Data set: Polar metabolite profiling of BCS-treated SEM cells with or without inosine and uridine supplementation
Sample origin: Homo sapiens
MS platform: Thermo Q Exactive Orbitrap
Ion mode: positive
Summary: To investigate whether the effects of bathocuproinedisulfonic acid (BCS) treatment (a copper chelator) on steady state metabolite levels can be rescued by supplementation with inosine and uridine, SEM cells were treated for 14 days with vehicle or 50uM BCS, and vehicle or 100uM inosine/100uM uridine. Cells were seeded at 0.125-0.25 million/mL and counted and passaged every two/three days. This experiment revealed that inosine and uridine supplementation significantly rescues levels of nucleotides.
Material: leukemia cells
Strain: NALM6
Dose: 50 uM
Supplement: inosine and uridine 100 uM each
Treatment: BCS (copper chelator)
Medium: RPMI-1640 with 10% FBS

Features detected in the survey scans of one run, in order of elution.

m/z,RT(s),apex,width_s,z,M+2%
368.082,748,1.2e5,23,-,-
585.959,748,6.1e4,21,-,-
706.511,748,4.9e4,11,-,-
988.705,749,2.4e5,10,-,-
988.528,749,2.2e5,15,-,-
988.469,749,2.1e5,10,-,-
988.881,749,1.3e5,20,-,-
415.074,749,9.6e4,12,-,-
993.906,749,6.9e4,44,-,-
286.055,749,6.4e4,17,-,-
373.037,749,5.5e4,26,-,-
118.090,749,5.3e4,30,-,-
665.917,749,4.9e4,21,-,-
429.087,749,4.8e4,5,-,-
545.984,750,1.1e5,21,-,-
988.998,750,1.0e5,8,-,-
100.076,750,4.9e4,94,-,-
933.944,751,1.4e5,17,-,-
933.667,751,1.2e5,21,-,-
520.105,751,7.2e4,20,-,-
89.071,751,4.9e4,8,-,-
988.646,753,1.9e5,21,-,-
988.352,753,1.3e5,15,-,-
502.243,753,5.1e4,6,-,-
617.696,754,1.1e5,11,-,-
614.482,754,4.7e4,23,-,-
988.764,755,1.8e5,14,-,-
933.776,756,1.3e5,12,-,-
618.323,757,7.9e4,37,-,-
189.135,757,6.1e4,25,-,-
386.995,758,1.4e5,17,-,-
933.999,758,9.3e4,12,-,-
158.118,758,4.8e4,81,-,-
144.102,760,3.5e5,26,-,-
348.056,760,6.2e4,16,-,-
161.128,761,1.0e6,26,1,-
988.410,761,1.3e5,30,-,-
371.021,762,6.2e5,18,1,-
331.029,762,2.4e5,18,-,-
393.003,762,1.1e5,17,-,-
490.971,762,5.5e4,17,-,-
586.105,762,4.9e4,23,-,-
356.082,764,9.7e4,18,-,-
712.006,764,5.4e4,13,-,-
384.967,770,4.8e4,30,-,-
247.165,772,5.0e4,56,-,-
118.090,772,4.6e4,22,-,-
155.081,772,4.6e4,71,-,-
175.144,773,7.0e4,47,-,-
172.982,773,6.2e4,25,-,-
338.071,774,6.2e4,17,-,-
343.027,774,5.0e4,10,-,-
216.632,775,7.8e4,25,-,-
933.777,775,7.8e4,7,-,-
234.982,776,9.8e4,18,-,-
220.133,776,4.9e4,33,-,-
712.219,779,5.5e4,10,-,-
377.011,780,7.5e4,14,-,-
339.055,781,2.3e5,17,-,-
659.747,781,1.0e5,41,-,-
361.036,784,5.0e5,17,-,-
183.102,784,6.0e4,82,-,-
215.016,784,5.3e4,47,-,-
166.050,784,4.7e4,20,-,-
789.617,784,4.6e4,17,-,-
369.053,785,1.0e5,17,-,-
429.288,785,5.2e4,45,-,-
347.072,786,6.2e5,14,1,-
367.134,786,2.7e5,13,1,-
714.725,786,1.9e5,11,-,-
464.007,786,1.6e5,15,-,-
73.902,786,1.0e5,6,-,-
706.224,786,7.4e4,12,-,-
681.100,786,7.0e4,10,-,-
129.018,786,6.9e4,13,-,-
353.119,786,5.5e4,11,-,-
203.103,786,5.4e4,76,-,-
380.129,787,4.9e5,12,1,-
366.040,787,3.5e5,15,1,-
194.045,787,3.0e5,12,-,-
441.134,787,2.5e5,13,-,-
258.060,787,2.5e5,12,-,-
212.055,787,2.3e5,12,-,-
714.892,787,1.9e5,20,-,-
425.140,787,1.5e5,12,-,-
240.050,787,7.5e4,13,-,-
621.819,787,7.3e4,37,-,-
492.182,787,6.3e4,7,-,-
176.034,787,4.9e4,8,-,-
267.083,787,4.5e4,13,-,-
276.071,788,4.3e5,13,1,-
286.055,788,3.9e5,12,1,-
555.146,788,3.2e5,14,1,-
714.475,788,1.3e5,35,2,-
715.059,788,1.0e5,8,-,-
419.081,788,9.7e4,69,-,-
993.906,788,8.6e4,7,-,-
388.022,788,8.6e4,14,-,-
687.109,788,6.7e4,10,-,-
618.323,788,5.6e4,16,-,-
